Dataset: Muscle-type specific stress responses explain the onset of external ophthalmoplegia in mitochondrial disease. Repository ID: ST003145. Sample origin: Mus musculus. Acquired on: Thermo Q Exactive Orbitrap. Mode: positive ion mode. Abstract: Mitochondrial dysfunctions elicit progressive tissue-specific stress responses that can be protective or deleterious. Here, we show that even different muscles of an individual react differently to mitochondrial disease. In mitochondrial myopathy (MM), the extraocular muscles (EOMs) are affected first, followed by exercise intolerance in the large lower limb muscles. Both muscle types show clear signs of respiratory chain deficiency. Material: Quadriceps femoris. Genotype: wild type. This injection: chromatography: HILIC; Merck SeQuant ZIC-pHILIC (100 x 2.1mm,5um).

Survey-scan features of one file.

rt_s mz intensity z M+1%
1055 118.086 2.9e6 - -
1055 114.066 2.4e6 - -
1060 74.096 9.3e6 - -
1064 74.097 7.7e6 - -
1068 74.096 9.6e6 - -
1073 118.086 2.4e6 - -
1081 74.096 1.0e7 - -
1081 118.086 2.6e6 - -
1090 114.066 2.3e6 - -
1092 74.096 1.1e7 1 0
1092 118.086 2.7e6 - -
1097 74.096 9.3e6 - -
1100 118.086 2.4e6 - -
1105 74.096 7.1e6 - -
1123 194.085 3.2e6 - -
1127 74.096 1.1e7 - -
1142 74.096 8.1e6 1 5
1148 74.096 1.0e7 - -
1163 74.096 9.3e6 - -
1164 118.086 2.6e6 - -
1165 114.066 2.5e6 - -
1166 74.096 8.8e6 1 4
1169 74.096 1.1e7 1 3
1179 118.086 2.4e6 - -
1179 114.066 2.4e6 - -
1188 74.096 1.0e7 - -
1193 114.066 2.4e6 - -
1199 74.096 1.1e7 - -
1214 114.066 2.6e6 - -
1220 59.061 3.0e6 - -
1226 74.097 1.3e7 - -
1232 59.061 4.1e6 1 3
1232 114.066 2.5e6 - -
1237 74.097 8.0e6 - -
1242 59.061 3.1e6 - -
1244 114.066 2.4e6 - -
1248 74.097 5.8e6 - -
1248 114.066 3.0e6 - -
1248 83.060 2.5e6 - -
1260 74.097 3.9e6 - -
1262 83.060 3.2e6 - -
1280 83.060 4.2e6 - -
1286 83.060 3.2e6 - -
1298 74.096 3.2e6 - -
1298 114.066 2.8e6 - -
1303 83.060 4.1e6 - -
1315 83.060 3.5e6 - -
1321 83.060 4.2e6 - -
1327 74.096 3.1e6 - -
1334 83.060 4.5e6 - -
1342 74.096 2.8e6 - -
1355 83.060 2.7e6 - -
1359 74.096 2.8e6 - -
1361 74.096 2.9e6 - -
1364 83.060 4.4e6 - -
1381 114.066 2.2e6 - -
1382 74.096 2.8e6 - -
1387 83.060 4.2e6 - -
1393 83.060 3.9e6 - -
1399 83.060 4.7e6 - -
1399 74.096 3.0e6 - -
1399 114.066 2.2e6 - -
1413 83.060 4.1e6 - -
1417 74.096 2.7e6 - -
1422 83.060 3.9e6 - -
